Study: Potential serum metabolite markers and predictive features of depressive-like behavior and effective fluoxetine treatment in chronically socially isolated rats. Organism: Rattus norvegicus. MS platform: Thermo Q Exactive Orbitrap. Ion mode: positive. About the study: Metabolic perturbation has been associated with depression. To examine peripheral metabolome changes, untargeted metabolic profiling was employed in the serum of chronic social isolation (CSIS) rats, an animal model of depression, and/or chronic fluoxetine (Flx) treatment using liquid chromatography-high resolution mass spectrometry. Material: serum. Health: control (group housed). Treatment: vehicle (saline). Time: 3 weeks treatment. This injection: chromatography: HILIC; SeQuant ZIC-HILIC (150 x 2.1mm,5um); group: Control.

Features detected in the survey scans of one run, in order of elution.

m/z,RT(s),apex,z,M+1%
104.107,1452,1.7e6,-,-
110.020,1452,9.2e5,-,-
138.995,1452,8.5e5,1,2
224.011,1452,6.4e5,1,7
139.988,1452,5.3e5,-,-
114.066,1452,4.7e5,-,-
180.989,1452,4.5e5,-,-
181.988,1452,3.6e5,-,-
196.016,1452,3.5e5,-,-
141.958,1452,3.3e5,-,-
181.014,1452,3.1e5,-,-
223.988,1452,2.6e5,-,-
180.021,1452,2.6e5,-,-
102.055,1452,2.5e5,-,-
155.974,1452,2.3e5,-,-
169.977,1452,2.3e5,-,-
186.981,1452,2.2e5,-,-
153.011,1452,2.1e5,-,-
195.005,1452,2.1e5,-,-
200.996,1452,2.0e5,-,-
141.983,1452,1.8e5,-,-
157.006,1452,1.5e5,-,-
113.963,1452,1.2e5,-,-
128.950,1452,1.2e5,-,-
196.003,1452,1.1e5,-,-
137.987,1452,1.0e5,-,-
152.995,1452,9.9e4,-,-
147.112,1452,9.8e4,-,-
228.007,1452,7.7e4,-,-
195.993,1452,7.5e4,-,-
131.533,1452,7.2e4,-,-
111.984,1452,6.8e4,-,-
137.000,1452,5.4e4,-,-
178.990,1452,4.2e4,-,-
167.998,1452,4.1e4,-,-
179.014,1452,4.0e4,-,-
206.991,1452,2.4e4,-,-
114.091,1455,2.6e5,-,-
190.979,1455,1.0e5,-,-
192.976,1455,6.6e4,-,-
204.994,1455,3.5e4,-,-
100.072,1455,3.1e4,-,-
64.016,1459,8.3e5,-,-
105.042,1459,8.2e5,-,-
90.055,1459,4.1e5,-,-
84.057,1459,4.1e5,-,-
83.075,1459,2.1e4,-,-
194.975,1462,3.8e4,-,-
110.071,1462,2.3e4,-,-
74.096,1465,1.5e6,-,-
141.113,1469,2.4e5,-,-
104.107,1478,1.6e6,-,-
114.066,1492,4.9e5,-,-
125.015,1492,4.3e5,-,-
61.029,1492,1.7e5,-,-
196.004,1495,1.2e5,-,-
153.993,1495,7.8e4,-,-
137.998,1495,6.0e4,-,-
115.094,1495,2.6e4,-,-
90.055,1498,4.0e5,-,-
181.988,1498,3.4e5,1,6
102.055,1498,2.5e5,-,-
127.050,1498,2.1e4,-,-
64.016,1502,8.0e5,-,-
223.014,1502,3.4e4,-,-
132.003,1502,3.3e4,-,-
195.020,1502,2.1e4,-,-
118.086,1505,1.1e6,-,-
84.057,1505,4.7e5,-,-
83.046,1505,2.2e4,-,-
105.042,1508,7.9e5,-,-
114.066,1508,4.8e5,-,-
82.048,1508,2.4e5,-,-
83.040,1508,4.6e4,-,-
83.082,1508,2.6e4,-,-
84.061,1511,2.1e4,-,-
84.057,1518,4.3e5,-,-
60.056,1518,2.4e5,-,-
83.052,1518,7.0e4,-,-
83.069,1518,6.7e4,-,-
83.080,1518,5.2e4,-,-
130.086,1521,3.3e5,-,-
83.068,1521,6.2e4,-,-
81.042,1521,4.1e4,-,-
133.063,1521,2.7e4,-,-
64.016,1525,8.0e5,-,-
83.058,1531,4.5e5,-,-
74.096,1535,1.7e6,-,-
82.048,1538,2.7e5,-,-
69.045,1538,9.2e4,-,-
238.115,1538,2.9e4,-,-
125.015,1541,3.8e5,-,-
64.016,1544,7.3e5,-,-
84.057,1544,4.6e5,-,-
60.056,1544,2.4e5,-,-
141.113,1544,2.2e5,-,-
72.081,1544,1.9e5,-,-
88.039,1548,2.9e5,-,-
64.016,1554,7.0e5,-,-
100.112,1554,8.8e4,-,-
130.086,1558,3.2e5,-,-
83.051,1558,6.8e4,-,-
299.182,1558,2.8e4,-,-
132.102,1561,5.4e5,-,-
130.159,1561,5.1e5,-,-
114.066,1561,4.1e5,-,-
88.112,1561,1.6e5,-,-
83.068,1561,6.7e4,-,-
83.080,1561,4.2e4,-,-
96.057,1561,2.4e4,-,-
83.042,1561,2.4e4,-,-
123.055,1568,4.3e5,-,-
83.058,1568,4.0e5,-,-
88.039,1568,3.2e5,-,-
67.042,1568,1.6e5,-,-
81.047,1571,5.1e4,-,-
60.056,1574,2.1e5,-,-
74.096,1578,1.7e6,-,-
83.070,1578,7.1e4,-,-
105.042,1591,4.6e5,-,-
64.016,1595,6.9e5,-,-
83.065,1595,8.0e4,-,-
101.073,1595,2.6e4,-,-
88.075,1598,9.5e5,-,-
60.045,1598,2.2e5,-,-
133.063,1598,3.2e4,-,-
83.080,1601,3.0e4,-,-
123.085,1605,1.6e6,-,-
84.057,1605,4.9e5,-,-
123.055,1605,4.6e5,-,-
88.039,1605,4.0e5,-,-
130.086,1605,3.3e5,-,-
74.060,1605,3.2e5,-,-
141.113,1605,2.4e5,-,-
112.050,1605,1.7e5,-,-
368.424,1605,2.7e4,-,-
192.944,1605,2.5e4,-,-
118.086,1608,1.1e6,-,-
132.102,1608,7.4e5,-,-
90.055,1608,4.4e5,-,-
60.056,1608,2.2e5,-,-
67.042,1608,2.0e5,-,-
72.081,1608,2.0e5,-,-
520.507,1608,2.6e4,-,-
84.066,1611,6.7e4,-,-
165.925,1611,3.0e4,-,-
83.080,1615,5.1e4,-,-
83.040,1615,4.3e4,-,-
100.079,1615,3.2e4,-,-
270.191,1615,2.1e4,-,-
74.060,1618,2.3e5,-,-
118.086,1625,1.1e6,-,-
66.034,1625,1.2e5,-,-
226.012,1625,6.9e4,-,-
83.041,1625,4.9e4,-,-
123.055,1628,3.3e5,-,-
84.061,1635,2.5e4,-,-
82.945,1638,2.8e4,-,-
82.053,1645,3.8e4,-,-
133.063,1648,2.4e4,-,-
118.086,1651,1.0e6,-,-
138.995,1651,7.3e5,-,-
154.990,1651,6.4e5,-,-
84.081,1651,5.2e5,-,-
197.000,1651,5.1e5,1,5
88.039,1651,4.3e5,-,-
110.020,1651,4.1e5,-,-
130.086,1651,3.5e5,-,-
224.011,1651,3.4e5,-,-
79.029,1651,3.4e5,-,-
180.021,1651,3.0e5,-,-
139.988,1651,2.8e5,-,-
130.159,1651,2.8e5,-,-
125.015,1651,1.9e5,-,-
181.014,1651,1.9e5,-,-
196.016,1651,1.5e5,-,-
180.989,1651,1.3e5,-,-
141.958,1651,1.1e5,-,-
141.983,1651,1.1e5,-,-
66.034,1651,1.1e5,-,-
157.006,1651,1.1e5,-,-
169.977,1651,9.2e4,-,-
153.011,1651,6.2e4,-,-
137.987,1651,6.0e4,-,-
137.000,1651,5.7e4,-,-
128.950,1651,5.3e4,-,-
147.983,1651,4.1e4,-,-
152.994,1651,3.7e4,-,-
131.533,1651,3.3e4,-,-
232.988,1651,2.6e4,-,-
215.979,1651,2.5e4,-,-
67.042,1655,2.2e5,-,-
81.047,1655,5.9e4,-,-
100.079,1655,3.0e4,-,-
68.050,1655,2.4e4,-,-
64.016,1662,5.3e5,-,-
108.068,1662,3.7e5,-,-
84.044,1662,8.0e4,-,-
106.052,1662,6.7e4,-,-
69.045,1662,4.9e4,-,-
67.042,1665,2.1e5,-,-
83.080,1668,5.3e4,-,-
61.040,1672,1.3e6,-,-
123.085,1672,7.1e5,-,-
88.039,1675,4.3e5,-,-
118.086,1682,9.8e5,-,-
105.042,1682,4.0e5,-,-
81.042,1682,5.7e4,-,-
133.063,1682,3.9e4,-,-
84.057,1685,6.5e5,-,-
172.956,1689,4.9e4,-,-
81.047,1692,4.8e4,-,-
88.039,1695,5.4e5,-,-
124.089,1695,6.0e4,-,-
121.039,1695,2.2e4,-,-
84.081,1699,6.2e5,-,-
130.086,1699,3.9e5,-,-
67.042,1699,2.1e5,-,-
83.068,1699,1.0e5,-,-
83.048,1699,5.2e4,-,-
61.040,1702,1.4e6,-,-
83.080,1702,6.2e4,-,-
82.053,1702,4.1e4,-,-
213.982,1705,7.6e4,-,-
109.521,1705,2.4e4,-,-
60.045,1709,1.1e6,-,-
74.096,1709,5.4e5,-,-
105.110,1709,1.6e5,-,-
120.055,1709,1.3e5,-,-
110.522,1709,3.0e4,-,-
84.057,1712,7.5e5,-,-
76.039,1716,5.6e4,-,-
106.052,1716,4.7e4,-,-
215.979,1716,2.5e4,-,-
191.962,1716,2.3e4,-,-
61.040,1719,1.7e6,1,2
118.086,1719,1.2e6,-,-
84.057,1719,7.0e5,-,-
123.085,1719,4.5e5,-,-
83.041,1719,5.2e4,-,-
782.566,1719,2.4e4,-,-
230.915,1719,2.3e4,-,-
92.037,1722,2.9e4,-,-
83.052,1726,1.4e5,-,-
85.084,1726,3.9e4,-,-
133.063,1726,3.2e4,-,-
85.060,1729,4.9e4,-,-
124.089,1729,4.5e4,-,-
130.050,1729,2.4e4,-,-
60.045,1732,1.2e6,-,-
83.040,1732,7.4e4,-,-
127.039,1732,3.7e4,-,-
130.533,1736,2.6e4,-,-
83.081,1739,4.1e4,-,-
84.057,1743,9.2e5,-,-
102.066,1743,3.4e5,-,-
101.071,1743,1.5e5,-,-
61.048,1743,4.3e4,-,-
83.063,1746,6.7e5,-,-
64.016,1746,3.1e5,-,-
83.052,1746,1.3e5,-,-
83.068,1749,1.2e5,-,-
83.072,1753,5.0e4,-,-
87.055,1753,2.1e4,-,-
342.336,1756,7.2e5,1,22
88.039,1756,7.1e5,-,-
74.096,1756,5.1e5,-,-
130.086,1756,4.7e5,-,-
123.085,1756,3.8e5,-,-
366.336,1756,3.5e5,1,27
370.367,1756,3.3e5,1,26
390.336,1756,2.1e5,1,30
368.351,1756,1.5e5,1,25
118.122,1756,1.1e5,-,-
145.049,1756,9.8e4,-,-
382.330,1756,3.6e4,-,-
129.138,1756,3.2e4,-,-
340.320,1756,2.7e4,-,-
810.597,1756,2.5e4,-,-
90.977,1756,2.1e4,-,-
60.045,1760,1.3e6,-,-
66.034,1760,9.8e4,-,-
83.070,1760,9.2e4,-,-
76.039,1760,4.9e4,-,-
758.566,1760,3.4e4,1,65
83.058,1763,8.2e5,-,-
83.069,1763,1.6e5,-,-
199.975,1763,2.3e4,-,-
184.933,1763,2.2e4,-,-
83.080,1766,6.8e4,-,-
106.052,1766,4.0e4,-,-
83.075,1770,2.8e4,-,-
83.063,1773,7.2e5,-,-
83.081,1777,4.2e4,-,-
106.052,1777,3.6e4,-,-
83.040,1780,4.6e4,-,-
88.039,1787,4.6e5,-,-
108.068,1787,3.5e5,-,-
72.081,1787,1.4e5,-,-
83.055,1787,9.1e4,-,-
133.063,1790,2.9e4,-,-
84.057,1801,4.4e5,-,-
130.086,1801,3.7e5,-,-
74.096,1804,3.8e5,-,-
98.060,1804,1.6e5,-,-
67.042,1808,1.3e5,-,-
124.089,1811,2.3e4,-,-
130.086,1818,3.6e5,-,-
74.096,1825,3.0e5,-,-
118.086,1836,8.0e5,-,-
104.107,1836,8.0e5,-,-
67.042,1836,1.4e5,-,-
61.040,1839,8.6e5,-,-
108.068,1839,3.6e5,-,-
106.052,1839,3.3e4,-,-
60.045,1843,3.9e5,-,-
61.040,1857,7.4e5,-,-
84.057,1857,3.9e5,-,-
106.052,1857,3.6e4,-,-
81.048,1857,3.5e4,-,-
83.058,1860,3.6e5,-,-
130.086,1867,3.9e5,-,-
108.068,1867,3.3e5,-,-
71.013,1867,3.4e4,-,-
118.086,1871,6.8e5,-,-
83.080,1874,3.7e4,-,-
106.052,1874,3.7e4,-,-
104.107,1878,9.8e5,-,-
130.086,1881,3.8e5,-,-
83.040,1885,4.0e4,-,-
84.057,1895,4.3e5,-,-
83.052,1895,7.5e4,-,-
118.086,1899,7.6e5,-,-
67.042,1899,1.4e5,-,-
133.063,1899,2.1e4,-,-
104.107,1903,1.4e6,-,-
130.086,1903,4.5e5,-,-
108.068,1903,3.5e5,-,-
74.096,1903,3.2e5,-,-
74.096,1913,2.6e5,-,-
61.040,1917,7.1e5,-,-
104.107,1920,1.5e6,-,-
118.086,1920,8.3e5,-,-
342.336,1920,4.7e5,1,20
60.045,1920,4.6e5,-,-
82.048,1920,2.5e5,-,-
366.336,1920,2.3e5,-,-
370.367,1920,2.1e5,1,28
368.351,1920,1.0e5,-,-
139.050,1920,3.8e4,-,-
124.089,1920,2.1e4,-,-
83.058,1927,4.0e5,1,5
84.057,1927,4.0e5,-,-
83.052,1927,7.8e4,-,-
83.081,1927,5.1e4,-,-
83.069,1931,7.6e4,-,-
61.040,1941,7.2e5,-,-
81.048,1952,3.9e4,-,-
84.057,1959,3.7e5,-,-
83.081,1959,3.8e4,-,-
83.058,1963,3.4e5,-,-
